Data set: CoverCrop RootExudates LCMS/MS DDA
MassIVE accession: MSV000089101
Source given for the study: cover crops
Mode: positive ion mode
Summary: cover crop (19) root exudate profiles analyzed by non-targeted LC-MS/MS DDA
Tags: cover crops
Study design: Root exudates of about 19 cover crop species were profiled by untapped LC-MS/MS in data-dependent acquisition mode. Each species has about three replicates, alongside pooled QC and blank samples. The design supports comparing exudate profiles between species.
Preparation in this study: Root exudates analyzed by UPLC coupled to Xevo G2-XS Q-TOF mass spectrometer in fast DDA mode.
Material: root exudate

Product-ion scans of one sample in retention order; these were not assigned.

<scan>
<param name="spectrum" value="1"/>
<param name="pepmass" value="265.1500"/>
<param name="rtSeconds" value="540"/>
<mz_values>250.1581 235.1330 149.0258 236.1395 249.1520 209.1210 251.1607 135.0829 235.1229 219.1790 121.0993 98.9877 223.1384 145.1044 205.1625 163.1110 207.0821 141.1071 121.1062 69.0703 235.1493 143.0943</mz_values>
<intensity_values>10000 3173 1687 1236 1185 1075 949 866 827 819 771 731 710 708 655 595 588 580 514 482 482 467</intensity_values>
</scan>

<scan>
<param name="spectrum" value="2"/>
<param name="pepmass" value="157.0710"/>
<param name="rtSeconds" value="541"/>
<mz_values>141.0701 142.0776 115.0547 128.0622 129.0697 127.0543</mz_values>
<intensity_values>10000 6006 1937 1493 511 376</intensity_values>
</scan>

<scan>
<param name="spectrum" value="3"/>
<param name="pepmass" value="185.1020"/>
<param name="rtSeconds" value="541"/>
<mz_values>142.0782 141.0704 128.0629 91.0560 155.0878 156.0928 143.0847 157.1022 129.0676 127.0559 115.0547 105.0705 129.0792 103.0532 144.0948 117.0742 165.0755 105.0770 84.9683 170.1138 116.0585 170.1055</mz_values>
<intensity_values>10000 7783 4595 4185 3281 2910 2737 1705 1552 1351 1293 859 390 364 330 320 305 292 276 276 273 253</intensity_values>
</scan>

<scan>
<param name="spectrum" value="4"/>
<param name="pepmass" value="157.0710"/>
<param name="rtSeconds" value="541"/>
<mz_values>141.0701 142.0775 115.0551 128.0629 129.0719 116.0628 143.0835 127.0514</mz_values>
<intensity_values>10000 6128 1930 1775 611 288 252 208</intensity_values>
</scan>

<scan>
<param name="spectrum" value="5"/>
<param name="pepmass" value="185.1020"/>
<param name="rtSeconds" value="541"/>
<mz_values>142.0788 141.0701 128.0623 91.0547 156.0942 155.0855 129.0677 157.1016 127.0561 129.0770 143.0832 115.0598 143.0915 170.1119 115.0519 153.0726 105.0717 130.0796 155.0982 165.0774 158.1126 92.0569</mz_values>
<intensity_values>10000 8198 5981 5576 4019 2905 2634 2120 1472 1164 1091 862 820 798 769 703 579 485 478 412 374 320</intensity_values>
</scan>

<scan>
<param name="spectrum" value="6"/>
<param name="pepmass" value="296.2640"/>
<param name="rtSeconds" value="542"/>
<mz_values>109.1022 123.1186 71.0859 95.0842 137.1016 205.1283 81.0667 85.1039 137.1322 99.1182 149.1330 151.1080 83.0857 81.0737 97.1024 95.0885 121.1010 93.0682 169.1061 185.1203 251.1406 201.1483</mz_values>
<intensity_values>10000 8300 7872 7336 5862 5193 5081 4744 4632 4491 4409 4310 4153 4075 3647 3400 3237 2847 2735 2624 2624 2568</intensity_values>
</scan>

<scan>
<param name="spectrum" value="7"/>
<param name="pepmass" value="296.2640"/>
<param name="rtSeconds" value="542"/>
<mz_values>97.1066 95.0871 109.1025 210.1316 85.1046 296.2604 121.1003 83.0859 134.0781 71.0850 81.0731 209.1334 155.1512 239.2348 69.0726 224.1480 57.0706 67.0568 186.1309 81.0656 93.0731 211.0724</mz_values>
<intensity_values>10000 6346 5646 4772 4665 4612 3122 3080 3032 2939 2894 2894 2612 2551 2380 2240 2183 2173 2099 2006 2006 2006</intensity_values>
</scan>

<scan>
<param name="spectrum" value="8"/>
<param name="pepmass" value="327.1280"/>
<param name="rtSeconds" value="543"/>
<mz_values>255.2313 226.1016 95.0870 163.1338 319.0876 268.2099 203.0855 218.1957 252.1234 287.2032 256.2481 121.1042 183.0816 207.0867 157.0997 292.1308 123.1174 244.2086 197.1393 306.2383 184.0854 272.1118</mz_values>
<intensity_values>10000 6631 6413 5981 5434 5109 5000 5000 4891 4891 4675 4456 4456 4347 4131 4131 4022 4022 3913 3913 3587 3587</intensity_values>
</scan>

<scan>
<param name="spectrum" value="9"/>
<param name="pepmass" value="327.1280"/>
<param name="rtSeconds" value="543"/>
<mz_values>255.2300 283.2583 319.1690 287.2525 204.9806 136.0502 306.1976 148.1234 310.1235 143.0695 160.9961 228.0941 241.1049 94.0699 267.0837 209.1312 165.0674 162.0398 253.1970 228.9956 131.0809 188.0606</mz_values>
<intensity_values>10000 3937 3352 3242 2660 2500 2394 2342 2342 2129 1969 1969 1916 1862 1809 1775 1703 1649 1596 1543 1509 1490</intensity_values>
</scan>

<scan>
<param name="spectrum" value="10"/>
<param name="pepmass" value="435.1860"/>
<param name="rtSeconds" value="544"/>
<mz_values>321.1447 146.9820 221.0550 115.0768 322.1480 203.0461</mz_values>
<intensity_values>10000 2443 1368 1030 906 856</intensity_values>
</scan>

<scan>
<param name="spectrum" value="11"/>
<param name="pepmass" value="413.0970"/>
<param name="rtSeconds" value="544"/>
<mz_values>297.0399 149.0232 189.0548 355.0815 298.0438 207.0651 356.0867 150.0259 190.0570</mz_values>
<intensity_values>10000 6172 3921 2432 1288 1287 377 272 267</intensity_values>
</scan>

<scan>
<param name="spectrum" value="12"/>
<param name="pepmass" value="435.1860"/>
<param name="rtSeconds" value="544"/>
<mz_values>321.1448 146.9824 221.0561 115.0767 203.0473 322.1488</mz_values>
<intensity_values>10000 3066 1436 1116 807 786</intensity_values>
</scan>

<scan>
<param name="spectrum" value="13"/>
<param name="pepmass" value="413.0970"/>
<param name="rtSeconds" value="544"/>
<mz_values>297.0399 149.0237 189.0553 355.0811 207.0662 298.0434 356.0860 150.0282 190.0603 121.0296</mz_values>
<intensity_values>10000 6309 4104 2462 1399 1181 419 352 278 222</intensity_values>
</scan>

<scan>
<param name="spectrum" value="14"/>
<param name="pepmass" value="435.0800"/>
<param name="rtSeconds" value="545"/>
<mz_values>321.1446 146.9825 221.0619 115.0767 221.0530 322.1537 146.9898 203.0461 112.1125 279.1580 367.1481 214.0829 160.0161 417.3025 354.2752 418.3070 279.2036 135.1136 205.1040 254.2205 294.1759 208.1719</mz_values>
<intensity_values>10000 2728 2126 2013 1795 1320 1228 1192 1178 1165 1152 1033 953 900 861 821 795 755 742 662 649 636</intensity_values>
</scan>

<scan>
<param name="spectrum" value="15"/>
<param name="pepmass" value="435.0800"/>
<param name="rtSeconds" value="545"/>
<mz_values>321.1487 146.9857 395.2480 270.2430 197.1751 210.1164 112.1120 149.0280 220.1398 322.1127 417.2277 191.1470 273.1474 131.0883 353.0059 321.1344 265.1920 417.2823 335.2765 248.1425 147.1209 395.2696</mz_values>
<intensity_values>10000 8882 7444 7053 6262 5863 5739 5387 5308 5232 5164 5052 4992 4756 4437 4421 4357 4277 4201 4121 3724 3644</intensity_values>
</scan>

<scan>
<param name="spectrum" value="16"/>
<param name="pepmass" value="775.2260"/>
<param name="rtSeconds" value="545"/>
<mz_values>775.2247 207.0651 717.1862 149.0231 363.1064 305.0629 247.0990 363.1211 763.8776 718.2004 189.0517 306.0681 747.3397 317.6985 99.0137 569.1588 413.1337 157.0456 383.1158 757.1962 355.0942 551.1584</mz_values>
<intensity_values>10000 3630 2274 2022 1954 1664 1228 694 604 593 583 569 533 527 505 491 469 449 449 449 418 386</intensity_values>
</scan>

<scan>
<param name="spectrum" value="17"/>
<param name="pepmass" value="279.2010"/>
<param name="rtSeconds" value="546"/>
<mz_values>201.0467 81.0698 95.0860 202.0517 67.0543 131.0871 107.0842 93.0756 79.0567 125.0255 119.0884 173.1346 145.0996 93.0692 121.1018 173.0501 173.0611 109.1000</mz_values>
<intensity_values>10000 1791 1703 1329 592 508 507 370 349 346 294 266 263 250 244 237 214 203</intensity_values>
</scan>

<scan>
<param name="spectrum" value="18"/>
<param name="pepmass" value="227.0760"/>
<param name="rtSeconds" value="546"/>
<mz_values>143.0861 129.0714 171.1195 128.0624 91.0537 165.0722 166.0767 158.0727 199.1147 167.0850 91.0596 157.1061 142.0800 141.0682 181.1055 115.0562 130.0738 166.0877 156.0975 152.0732 152.0612 171.0795</mz_values>
<intensity_values>10000 7759 5439 5166 4502 3921 3167 2468 1932 1831 1740 1498 1428 1357 1304 1206 1171 1161 1089 797 768 757</intensity_values>
</scan>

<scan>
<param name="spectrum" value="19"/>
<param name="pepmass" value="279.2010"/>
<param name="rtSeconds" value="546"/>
<mz_values>201.0462 95.0864 81.0700 67.0537 202.0506 93.0696 125.0237 107.0860 173.0525 121.1041 79.0541 109.1004 131.0847 91.0562 81.0765 77.0420 105.0694 93.9963 91.0496 119.0876 125.0303 146.0147</mz_values>
<intensity_values>10000 2401 2109 818 797 737 499 475 450 438 433 387 386 321 291 282 257 247 235 230 214 207</intensity_values>
</scan>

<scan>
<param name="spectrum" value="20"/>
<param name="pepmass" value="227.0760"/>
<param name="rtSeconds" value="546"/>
<mz_values>143.0856 129.0705 171.1171 91.0545 165.0702 171.0821 158.0745 128.0594 166.0821 128.0670 199.1125 156.0948 142.0776 167.0831 181.1025 141.0744 144.0917 157.1007 115.0553 167.0935 152.0620 127.0569</mz_values>
<intensity_values>10000 8369 5718 5596 3792 3777 3513 3164 3093 2991 2125 2065 2009 2008 1434 1268 1261 1260 1133 1071 989 975</intensity_values>
</scan>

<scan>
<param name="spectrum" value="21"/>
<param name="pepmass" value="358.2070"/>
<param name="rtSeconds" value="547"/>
<mz_values>312.2912 298.2763 88.0393 302.1736 277.2626 313.2934 195.1828 317.1841 195.1905 85.1017 105.0329 252.2686 102.0596 280.1340 317.2214 318.2428 102.0526 116.0357 299.2795 109.1056 277.2382 299.2686</mz_values>
<intensity_values>10000 6461 4796 2296 2145 1960 1607 1308 979 965 841 503 478 471 430 418 402 398 383 359 330 318</intensity_values>
</scan>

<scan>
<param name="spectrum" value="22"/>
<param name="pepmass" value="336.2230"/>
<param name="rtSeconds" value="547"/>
<mz_values>280.1906 181.0882 180.1045 153.0928 198.1156 167.1436 100.1114 125.0274 281.1935 224.1284 180.0969 100.1178 236.1674 280.2146 277.1141 224.1371 191.1156 182.0922 121.0647 125.0190 151.0816 205.0796</mz_values>
<intensity_values>10000 5649 2471 1779 1449 1277 1088 978 901 892 743 647 586 505 493 438 424 400 370 356 284 275</intensity_values>
</scan>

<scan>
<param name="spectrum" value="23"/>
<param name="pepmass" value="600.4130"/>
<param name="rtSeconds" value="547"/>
<mz_values>101.0606 217.1466 159.0982 175.1338 159.1088 560.2476 115.0767 100.1103 109.0656</mz_values>
<intensity_values>10000 508 409 374 364 262 226 216 216</intensity_values>
</scan>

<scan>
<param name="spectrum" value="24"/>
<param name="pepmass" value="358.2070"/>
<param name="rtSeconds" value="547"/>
<mz_values>312.2919 88.0401 298.2720 313.2963 302.1734 102.0542 299.2709 116.0339 317.1746 195.1829 317.1930 89.0485 134.0474 179.1279 174.1402 107.0525 89.0438 134.0392 198.0546 206.0846 277.2722 298.2986</mz_values>
<intensity_values>10000 8022 5752 1622 813 715 642 585 585 427 386 344 326 290 286 260 259 236 229 229 229 229</intensity_values>
</scan>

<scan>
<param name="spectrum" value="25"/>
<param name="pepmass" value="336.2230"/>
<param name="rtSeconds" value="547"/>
<mz_values>280.1953 181.0880 280.1856 180.1013 125.0214 281.1938 278.1171 153.0899 224.1316 127.0888 129.0801 191.1481 290.2454 142.0580 125.0297 179.1031 137.0935 100.1138 153.0978 208.1727 198.1128 104.0329</mz_values>
<intensity_values>10000 4741 3372 2656 1675 1562 1273 1249 947 912 894 834 756 738 633 573 530 518 504 504 492 486</intensity_values>
</scan>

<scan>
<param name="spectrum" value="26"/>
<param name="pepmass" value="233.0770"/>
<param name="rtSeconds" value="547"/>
<mz_values>103.0544 155.0597 104.0486 104.0619 130.0649 128.0490</mz_values>
<intensity_values>10000 1209 631 466 350 216</intensity_values>
</scan>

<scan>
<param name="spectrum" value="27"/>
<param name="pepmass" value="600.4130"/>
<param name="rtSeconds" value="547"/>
<mz_values>101.0601 102.0657 117.0970 503.8650 592.6995 159.1004 217.1427 582.4101 208.1802 100.1172 536.4147 115.0573 252.1035 583.3928 175.1442 422.7496 583.3604 371.1968 584.4194 149.0956 373.2243 421.0252</mz_values>
<intensity_values>10000 800 695 464 428 404 371 367 363 340 323 289 271 267 227 227 223 210 210 206 206 206</intensity_values>
</scan>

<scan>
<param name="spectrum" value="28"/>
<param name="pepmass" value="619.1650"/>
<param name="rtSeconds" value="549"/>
<mz_values>207.0656 149.0240 561.1406 355.0828 189.0556 247.0966 413.1267 208.0663 150.0286 171.0475 355.0984 297.0396 562.1436 356.0857 414.1359</mz_values>
<intensity_values>10000 9243 1659 1538 1344 1064 716 540 474 415 298 296 283 261 246</intensity_values>
</scan>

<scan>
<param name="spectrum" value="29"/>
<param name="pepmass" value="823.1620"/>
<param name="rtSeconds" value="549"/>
<mz_values>823.1649 245.0191</mz_values>
<intensity_values>10000 159</intensity_values>
</scan>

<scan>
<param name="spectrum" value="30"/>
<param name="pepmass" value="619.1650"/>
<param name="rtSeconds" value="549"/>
<mz_values>149.0239 207.0653 561.1403 355.0874 247.0964 189.0580 208.0706 355.0762 413.1194 297.0420 562.1462 150.0275 339.0861 356.0892 395.1127 171.0484 413.1326</mz_values>
<intensity_values>10000 9863 1655 1421 1146 1063 999 823 631 498 492 484 443 320 256 255 237</intensity_values>
</scan>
